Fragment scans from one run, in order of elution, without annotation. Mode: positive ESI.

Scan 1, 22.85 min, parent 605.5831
Abundant [above 30% of base peak]: 299.1766,346.3275,570.5593,588.5462 | Less abundant [10-30%]: 264.2680,587.6244 | Low abundance [below 10%]: 265.3091,569.5548

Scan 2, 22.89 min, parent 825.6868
Abundant [above 30% of base peak]: 184.0090 | Less abundant [10-30%]: 766.6791,807.6475 | Low abundance [below 10%]: 765.7566

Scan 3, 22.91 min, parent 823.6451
Abundant [above 30% of base peak]: 184.0731,640.5911,764.5828 | Less abundant [10-30%]: 185.0768,639.5880,823.6541 | Low abundance [below 10%]: 146.9816,638.5837,763.5794

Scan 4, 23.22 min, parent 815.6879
Abundant [above 30% of base peak]: 184.0316 | Less abundant [10-30%]: 185.0533,797.7090 | Low abundance [below 10%]: 186.0656

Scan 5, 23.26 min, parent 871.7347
Abundant [above 30% of base peak]: 268.1757,787.5483,813.5970 | Less abundant [10-30%]: 184.1509,250.1310,688.7115,689.7117 | Low abundance [below 10%]: 185.1078,269.1354,325.0739,436.3194,612.4902,667.6953,800.4749,826.5953,852.6768,853.9185

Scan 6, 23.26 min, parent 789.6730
Abundant [above 30% of base peak]: 184.0318 | Less abundant [10-30%]: 185.0320,770.6241,771.6288 | Low abundance [below 10%]: 186.0049

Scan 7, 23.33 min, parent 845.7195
Abundant [above 30% of base peak]: 184.0732 | Less abundant [10-30%]: 104.1067,268.1304 | Low abundance [below 10%]: 157.8336,160.8400,185.0780,186.0775,210.1078,222.9844,233.0791,381.6675,444.2007,514.2766

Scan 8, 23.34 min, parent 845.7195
Abundant [above 30% of base peak]: 184.1404,268.1996,269.2006,530.6803,630.6968,631.7931,786.7821,787.7326,816.3585,827.9688,836.7387 | Less abundant [10-30%]: 185.1976,216.1326,461.4363,465.4404,637.4497,653.5685,683.7252,692.9869,721.7335,760.8089,761.8295,789.7252,827.0508,829.1317,837.6544 | Low abundance [below 10%]: 509.0652,593.5283,647.6953,656.8781,684.6331,774.6504,803.5214,809.8256,813.8080,815.1360

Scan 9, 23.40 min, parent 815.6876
Abundant [above 30% of base peak]: 184.0985 | Less abundant [10-30%]: 185.0600,797.8140 | Low abundance [below 10%]: 186.0780

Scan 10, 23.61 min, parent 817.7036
Abundant [above 30% of base peak]: 183.9891,184.9723 | Less abundant [10-30%]: 799.6495 | Low abundance [below 10%]: 186.0172

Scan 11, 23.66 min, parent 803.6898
Abundant [above 30% of base peak]: 184.0275 | Less abundant [10-30%]: 185.0132,785.7086 | Low abundance [below 10%]: 186.0285,784.7778

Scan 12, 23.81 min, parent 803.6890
Abundant [above 30% of base peak]: 184.0477 | Less abundant [10-30%]: 185.0083,785.7184 | Low abundance [below 10%]: 186.0459,784.7643

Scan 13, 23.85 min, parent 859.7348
Abundant [above 30% of base peak]: 474.3518,475.3875,841.6148 | Less abundant [10-30%]: 184.1044,385.2628,386.3221,801.6791,829.9869 | Low abundance [below 10%]: 608.3422,800.6691,817.6858,824.7297,827.7112,842.6438

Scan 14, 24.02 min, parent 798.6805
Abundant [above 30% of base peak]: 780.6422 | Less abundant [10-30%]: 618.5842,739.5490 | Low abundance [below 10%]: 636.7124

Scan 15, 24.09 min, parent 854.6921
Abundant [above 30% of base peak]: 184.0778 | Less abundant [10-30%]: 185.0549,795.6970 | Low abundance [below 10%]: 794.7768

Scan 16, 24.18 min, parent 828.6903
Abundant [above 30% of base peak]: 184.0516 | Less abundant [10-30%]: 769.7808,810.7008 | Low abundance [below 10%]: 184.9557,768.9146

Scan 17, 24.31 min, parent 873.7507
Abundant [above 30% of base peak]: 268.2876,789.7812,815.6907,855.8954 | Less abundant [10-30%]: 269.1958,575.7413,577.7716,594.2991,600.6389,602.5226,617.7970,635.6487,788.8849,814.7932,816.9360,837.8719,843.6503 | Low abundance [below 10%]: 184.0935,224.2619,526.4087,561.6595,576.4900,596.4020,620.7256,633.6457,724.8398,796.2139,797.7739,838.8043,845.0146,856.9712

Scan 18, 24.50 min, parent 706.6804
Abundant [above 30% of base peak]: 337.2421,579.4094,580.3721,630.7017,648.6149,688.6956 | Less abundant [10-30%]: 184.1345,338.2928,383.2425,411.5038,433.4157,453.2534,454.2639,581.4608,646.6198,689.6851 | Low abundance [below 10%]: 409.3011,439.4907,450.4975,519.3780,521.5254,547.5946,575.3353,595.3533,601.4599,619.5367,627.5553,647.6183,670.6951

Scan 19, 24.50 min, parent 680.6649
Abundant [above 30% of base peak]: 604.5573,622.5717,662.6956 | Low abundance [below 10%]: 383.3862,422.3462,565.4908,606.5611,624.4161,644.3705,663.5623

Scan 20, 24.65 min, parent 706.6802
Abundant [above 30% of base peak]: 580.3575,630.6533,648.6082 | Less abundant [10-30%]: 436.4178,467.4775,523.4642,579.2965,688.6028,689.6074 | Low abundance [below 10%]: 339.1842,411.4141,433.3521,453.8519,461.4514,609.5245,646.6349,649.9108,671.6552

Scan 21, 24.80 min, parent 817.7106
Abundant [above 30% of base peak]: 184.0198 | Less abundant [10-30%]: 184.9991,799.6945

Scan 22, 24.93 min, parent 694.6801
Abundant [above 30% of base peak]: 618.7040,636.7146,676.6973,694.6803 | Less abundant [10-30%]: 311.3581,635.3748,638.8035,677.7513 | Low abundance [below 10%]: 209.2099,325.3709,395.2112,426.4747,436.3469,438.4427,561.5123,563.6841,571.6105,607.5208,615.5928,637.4023

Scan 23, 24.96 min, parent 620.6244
Abundant [above 30% of base peak]: 264.2267,265.2260,601.5844,602.5812 | Less abundant [10-30%]: 250.1864,266.2056,589.6132,590.5762 | Low abundance [below 10%]: 251.2103,282.2335,283.2232,354.3304,355.3379,620.6290

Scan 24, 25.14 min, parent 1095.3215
Abundant [above 30% of base peak]: 786.5876,814.6343,953.7203,978.9229,980.9933,1011.5072,1014.9177,1036.6840,1037.7941,1038.8025,1075.9692,1078.0134,1078.9972 | Less abundant [10-30%]: 311.2673,369.3994,402.3121,482.1522,745.3942,760.7178,831.8886,867.6147,882.0096,895.7877,912.7612,913.7745,929.5192,955.9593,990.6261,1000.8605,1008.0635,1009.0959,1013.7977,1035.3231,1052.2958,1053.0344,1065.5557

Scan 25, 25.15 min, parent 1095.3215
Abundant [above 30% of base peak]: 785.6216,813.5891,814.6960,1035.1838,1035.8529,1036.7372,1077.1182,1077.8656 | Less abundant [10-30%]: 402.3231,430.3929,703.5579,729.5945,738.6093,786.6028,787.7232,815.8627,866.8450,878.9356,937.0036,955.7654,999.7211,1010.7823,1013.0115,1013.6638,1037.7040,1050.7812 | Low abundance [below 10%]: 431.4144,688.2231,730.5370,757.6128,886.1962,963.9854,979.3270,1061.9955,1075.8903,1078.7990

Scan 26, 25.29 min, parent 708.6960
Abundant [above 30% of base peak]: 632.6552,650.6160 | Low abundance [below 10%]: 523.7233,652.4908,690.6936

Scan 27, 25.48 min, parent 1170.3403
Abundant [above 30% of base peak]: 577.0038,670.6672,675.2296,808.7086,835.7678,849.6226,857.5135,918.5778,932.7985,1082.1241,1088.7679,1110.1592,1118.9867,1152.0760,1152.9110,1153.8196 | Less abundant [10-30%]: 460.2618,509.4797,537.2659,751.6080,753.4831,763.5923,782.7732,821.7275,836.7010,866.5475,889.7849,900.7251,935.7333,966.0325,1014.6380,1085.0524,1085.8395,1102.6462,1109.4669,1111.8298

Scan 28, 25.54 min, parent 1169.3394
Abundant [above 30% of base peak]: 752.6354,835.7789,1051.7950,1067.4221,1109.6407,1110.9451,1151.3248 | Less abundant [10-30%]: 355.2631,557.0967,563.4311,601.5837,643.3458,756.8610,771.9713,834.8550,837.8489,928.6417,966.9736,999.8637,1024.6108,1037.2905,1038.1934,1045.2003,1063.5142,1071.6309,1082.5210,1084.4749,1087.9478,1093.0681,1095.2820,1096.1010,1111.7104,1112.9449,1137.1708,1139.4946,1152.2355

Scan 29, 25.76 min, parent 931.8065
Abundant [above 30% of base peak]: 895.7814,931.8125 | Less abundant [10-30%]: 871.7093,872.7401 | Low abundance [below 10%]: 621.5663,648.5970,649.5945,651.5825,652.5563,674.6365,675.5664,806.8704,807.8720,835.6725,841.6638,846.7026,849.9069,873.8307,896.8028,912.7469,913.8492,914.8577

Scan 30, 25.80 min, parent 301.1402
Abundant [above 30% of base peak]: 219.0499,245.1366,283.2432 | Less abundant [10-30%]: 144.9680,175.0918,189.1393,200.1425,202.8437,227.1979,239.1859,240.9906 | Low abundance [below 10%]: 133.9989,137.1533,172.8957,185.1594,193.1083,213.1841,222.9763,226.2149,243.2462,265.2216,266.2572

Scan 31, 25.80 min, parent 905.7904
Abundant [above 30% of base peak]: 184.0736,820.6557,869.7263 | Less abundant [10-30%]: 92.8962,139.1141,146.9824,160.8424,183.2176,239.7702,239.7874,296.9835,406.7392,537.7642,541.5066,625.4852,627.4931,638.3212,648.5299,649.4836,670.0508,764.5938,778.6087,845.6488,847.6484,887.1039

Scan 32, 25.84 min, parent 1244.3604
Abundant [above 30% of base peak]: 782.7683,867.8550,896.9692,975.0684,1076.9579,1102.5638,1158.3444,1160.2137,1186.8522,1201.0597,1227.1877 | Less abundant [10-30%]: 357.1854,740.7267,1185.7065,1201.8436,1228.9517 | Low abundance [below 10%]: 820.5364,910.6320

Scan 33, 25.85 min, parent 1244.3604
Abundant [above 30% of base peak]: 896.0333,922.8439,1184.1670,1186.4645,1226.0957,1227.0145 | Less abundant [10-30%]: 505.3381,610.8157,765.8813,822.5347,934.3022,974.1301,1019.6820,1058.3037,1065.6663,1110.0760,1138.1459,1170.3022,1182.3500,1184.8955,1187.0912,1188.2257,1189.2926,1205.7299,1207.4019,1213.1154 | Low abundance [below 10%]: 849.8584,881.8257,897.2478,1104.6591,1195.0248

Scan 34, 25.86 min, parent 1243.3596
Abundant [above 30% of base peak]: 1225.0164,1226.0621 | Less abundant [10-30%]: 895.7912,922.7904,959.7423,1111.1105,1124.1315,1183.6377,1185.0598 | Low abundance [below 10%]: 414.1241,615.6935,718.7667,837.3352,838.0253,848.7610,881.0804,910.0647,923.8460,957.0928,986.9108,1030.6267,1040.7480,1063.0897,1070.8947,1112.9009,1153.1176,1158.4834,1161.0414,1169.2539,1180.8248,1193.8832,1197.7876,1207.9432,1241.0276

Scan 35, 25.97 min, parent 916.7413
Abundant [above 30% of base peak]: 571.4824,595.5102,597.5162,621.5182,899.7634 | Less abundant [10-30%]: 315.1974,317.1946,603.5647,617.5551,619.5163,623.5576 | Low abundance [below 10%]: 337.2722,599.5886,615.5184,633.5186,635.5388,636.5059,637.5145,645.5233,881.6983

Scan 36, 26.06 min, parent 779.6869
Abundant [above 30% of base peak]: 161.1320,229.1197,501.3938,523.3793,551.5049,573.4871,655.6173 | Less abundant [10-30%]: 97.8539,97.9185,146.9819,197.2030,237.0430,239.0599,271.0485,274.2230,274.6964,285.0770,339.0401,381.8001,416.2991,508.9057,614.8105,667.8560,687.4234,755.1579

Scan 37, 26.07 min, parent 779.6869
Abundant [above 30% of base peak]: 573.4686,744.5396,762.5770 | Less abundant [10-30%]: 523.3735,574.4865,655.6121,721.5386,761.8345 | Low abundance [below 10%]: 508.3975,524.3729,551.4451,578.6119,654.7153,760.8268,763.7787

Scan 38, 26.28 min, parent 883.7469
Abundant [above 30% of base peak]: 132.1438,176.0533,183.1889,184.0739,351.4309,502.8710,522.9423,586.4976,595.1837,627.4957,823.6600,829.7427

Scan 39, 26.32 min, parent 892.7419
Abundant [above 30% of base peak]: 317.1573,547.4548,571.4405,573.4500,597.4568,875.7034 | Less abundant [10-30%]: 318.1448,595.4669,619.4787,621.4645,635.4547 | Low abundance [below 10%]: 285.2333,311.2656,337.1998,545.4115,575.4778,577.5699,593.4811,598.4540,599.4926,611.4341,612.4684,623.5529,636.4481,857.6943

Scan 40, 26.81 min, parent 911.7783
Abundant [above 30% of base peak]: 98.8516,129.8756,158.8514,334.1682,533.9453,684.5795,688.5352,708.3682,778.1639

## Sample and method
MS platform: LTQ Velos ETD
Method: LC-MS/MS lipidomics positive mode
Run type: pooled QC
Title: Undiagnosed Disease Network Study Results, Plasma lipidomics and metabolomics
